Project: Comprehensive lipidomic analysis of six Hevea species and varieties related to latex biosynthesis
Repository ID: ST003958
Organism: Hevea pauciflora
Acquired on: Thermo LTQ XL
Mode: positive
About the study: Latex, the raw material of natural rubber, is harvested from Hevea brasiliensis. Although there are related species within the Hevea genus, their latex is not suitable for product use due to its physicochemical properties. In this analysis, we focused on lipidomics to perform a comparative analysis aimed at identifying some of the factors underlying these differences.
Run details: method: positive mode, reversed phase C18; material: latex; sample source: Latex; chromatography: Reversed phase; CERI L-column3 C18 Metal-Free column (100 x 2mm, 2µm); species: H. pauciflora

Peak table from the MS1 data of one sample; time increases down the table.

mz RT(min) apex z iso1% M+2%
618.5 14.50 2.4e3 - - -
698.2 14.51 5.4e3 - - -
299.1 14.53 5.1e3 - - -
430.0 14.53 1.4e3 - - -
872.7 14.54 2.9e3 - - -
1216.8 14.56 2.1e3 - - -
357.1 14.58 2.5e3 - - -
231.2 14.58 2.0e3 - - -
737.2 14.67 5.1e3 - - -
209.1 14.67 3.5e3 - - -
1146.6 14.67 2.8e3 - - -
687.2 14.73 4.3e3 - - -
249.1 14.73 2.7e3 - - -
639.2 14.73 2.7e3 - - -
299.1 15.09 5.2e3 - - -
223.1 15.14 6.0e3 - - -
415.1 15.14 3.7e3 - - -
315.3 15.14 2.8e3 - - -
219.2 15.29 7.5e3 - - -
424.3 15.29 7.1e3 - - -
801.6 15.36 7.2e3 1 55 -
341.1 15.53 4.9e3 - - -
519.2 15.56 3.7e3 - - -
883.2 15.56 2.9e3 - - -
1163.6 15.56 2.0e3 - - -
888.5 15.59 5.7e3 - - -
519.2 15.59 3.4e3 - - -
647.4 15.59 3.3e3 - - -
1260.6 15.59 2.6e3 - - -
203.2 15.59 2.2e3 - - -
1042.7 15.66 7.5e3 - - -
835.6 15.66 5.5e3 - - -
313.3 15.66 3.4e3 - - -
573.5 15.80 6.1e3 - - -
855.5 15.80 4.5e3 - - -
411.3 15.80 3.8e3 - - -
225.0 15.80 2.2e3 - - -
696.5 15.87 6.6e3 - - -
1258.6 15.94 6.5e3 1 63 -
595.2 15.94 6.3e3 - - -
699.5 15.94 4.0e3 - - -
331.2 15.94 2.0e3 - - -
341.1 15.99 4.9e3 - - -
429.1 16.02 5.8e3 - - -
666.6 16.02 2.5e3 - - -
249.1 16.02 2.1e3 - - -
990.7 16.05 4.3e3 - - -
810.6 16.10 7.0e3 - - -
349.2 16.10 2.8e3 - - -
219.6 16.10 1.4e3 - - -
497.2 16.19 4.7e3 - - -
907.6 16.19 4.6e3 1 52 -
415.1 16.19 3.5e3 - - -
209.1 16.19 3.0e3 - - -
1227.8 16.23 4.9e3 - - -
667.5 16.23 1.9e3 - - -
547.5 16.24 5.3e3 - - -
858.5 16.24 4.8e3 1 57 -
209.1 16.24 3.6e3 - - -
919.6 16.24 2.3e3 - - -
1303.3 16.24 2.2e3 - - -
886.5 16.25 6.0e3 1 59 -
427.2 16.25 3.5e3 - - -
297.1 16.25 2.6e3 - - -
841.5 16.28 7.5e3 1 48 -
341.1 16.28 5.7e3 - - -
937.6 16.28 3.5e3 - - -
738.2 16.28 2.1e3 - - -
707.4 16.31 5.5e3 - - -
696.5 16.32 7.3e3 1 33 -
747.5 16.32 5.6e3 - - -
627.5 16.32 4.7e3 - - -
349.2 16.32 3.1e3 - - -
225.0 16.32 2.9e3 - - -
714.6 16.32 2.7e3 - - -
751.6 16.37 5.2e3 - - -
756.5 16.37 2.2e3 - - -
807.2 16.41 3.7e3 - - -
223.1 16.48 4.8e3 - - -
519.2 16.48 3.9e3 - - -
531.4 16.54 7.2e3 - - -
573.5 16.54 5.4e3 - - -
639.2 16.54 2.8e3 - - -
281.1 16.61 3.8e3 - - -
937.6 16.61 3.3e3 - - -
958.6 16.68 7.5e3 - - -
693.4 16.68 3.4e3 - - -
299.1 16.75 4.8e3 - - -
1303.2 16.75 2.0e3 - - -
601.5 16.82 7.1e3 - - -
687.2 16.82 3.2e3 - - -
519.2 16.89 4.4e3 - - -
741.4 16.89 4.3e3 - - -
883.5 16.89 4.1e3 1 74 -
1003.3 16.89 2.5e3 - - -
662.5 16.94 6.6e3 - - -
429.1 16.94 5.7e3 - - -
368.4 16.94 5.1e3 - - -
742.5 16.94 4.5e3 - - -
790.4 16.94 4.1e3 - - -
283.2 17.00 3.7e3 - - -
1255.8 17.07 5.7e3 - - -
625.3 17.07 5.1e3 - - -
698.5 17.07 4.9e3 - - -
812.6 17.07 4.1e3 - - -
519.2 17.07 3.2e3 - - -
223.1 17.14 4.9e3 - - -
569.4 17.14 4.4e3 - - -
663.5 17.14 2.9e3 - - -
596.1 17.14 2.3e3 - - -
341.1 17.21 5.6e3 - - -
401.1 17.21 3.8e3 - - -
767.3 17.21 3.2e3 - - -
221.1 17.21 3.1e3 - - -
297.1 17.21 3.1e3 - - -
445.1 17.26 6.4e3 - - -
792.2 17.26 4.5e3 - - -
727.5 17.33 7.5e3 - - -
758.6 17.33 5.5e3 - - -
621.2 17.40 2.2e3 - - -
549.5 17.47 4.9e3 - - -
717.4 17.53 5.3e3 - - -
331.2 17.53 2.5e3 - - -
249.1 17.53 2.4e3 - - -
690.5 17.60 5.8e3 - - -
578.5 17.60 3.5e3 - - -
745.6 17.80 3.6e3 - - -
808.2 17.80 3.5e3 - - -
759.4 17.80 3.0e3 - - -
413.3 17.80 2.6e3 - - -
823.5 17.87 3.9e3 - - -
687.2 17.87 3.5e3 - - -
596.2 17.87 2.5e3 - - -
791.4 17.87 2.3e3 - - -
880.6 17.92 5.0e3 - - -
1259.6 18.06 5.0e3 - - -
219.2 18.06 3.6e3 - - -
503.1 18.13 7.1e3 - - -
597.3 18.13 2.3e3 - - -
700.5 18.13 2.0e3 - - -
779.6 18.20 5.1e3 - - -
923.6 18.20 3.3e3 1 72 -
371.1 18.27 7.5e3 - - -
1000.5 18.40 6.8e3 - - -
532.4 18.40 3.6e3 - - -
519.2 18.47 4.6e3 - - -
814.6 18.47 3.7e3 - - -
807.2 18.54 5.4e3 - - -
883.3 18.61 7.3e3 1 45 -
692.5 18.61 6.6e3 - - -
299.0 18.61 5.7e3 - - -
808.2 18.61 4.6e3 - - -
719.5 18.61 3.3e3 - - -
341.1 18.67 7.3e3 - - -
655.5 18.67 5.9e3 - - -
1106.7 18.67 5.5e3 - - -
1235.8 18.74 6.1e3 - - -
1146.6 18.74 4.1e3 - - -
213.2 18.74 3.0e3 - - -
762.3 18.87 4.5e3 - - -
739.5 18.87 3.8e3 - - -
761.4 18.94 3.6e3 - - -
209.1 18.94 3.4e3 - - -
427.2 19.01 4.9e3 - - -
709.5 19.01 4.6e3 - - -
1259.6 19.08 5.3e3 - - -
913.7 19.08 3.7e3 - - -
331.2 19.08 3.3e3 - - -
341.1 19.15 7.0e3 - - -
751.4 19.15 5.3e3 - - -
1074.3 19.15 3.0e3 - - -
359.0 19.22 5.7e3 - - -
1003.3 19.22 4.3e3 1 66 -
221.1 19.22 3.8e3 - - -
415.1 19.28 3.7e3 - - -
311.3 19.35 5.2e3 - - -
573.5 19.35 4.2e3 - - -
884.3 19.35 4.1e3 - - -
445.1 19.35 3.7e3 - - -
905.2 19.35 2.3e3 - - -
297.1 19.35 2.0e3 - - -
737.2 19.42 3.9e3 - - -
503.1 19.47 4.8e3 - - -
687.2 19.47 3.0e3 - - -
497.2 19.54 6.4e3 - - -
519.2 19.54 3.3e3 - - -
341.1 19.68 6.9e3 - - -
223.1 19.99 5.3e3 - - -
697.5 19.99 4.5e3 - - -
747.5 19.99 4.3e3 - - -
401.1 19.99 4.2e3 - - -
532.4 20.06 3.6e3 - - -
365.3 20.13 4.6e3 - - -
737.2 20.13 4.3e3 - - -
1079.3 20.13 3.4e3 - - -
209.0 20.13 3.0e3 - - -
1060.8 20.20 7.5e3 - - -
1037.7 20.20 6.6e3 - - -
728.6 20.20 4.7e3 - - -
221.1 20.20 4.5e3 - - -
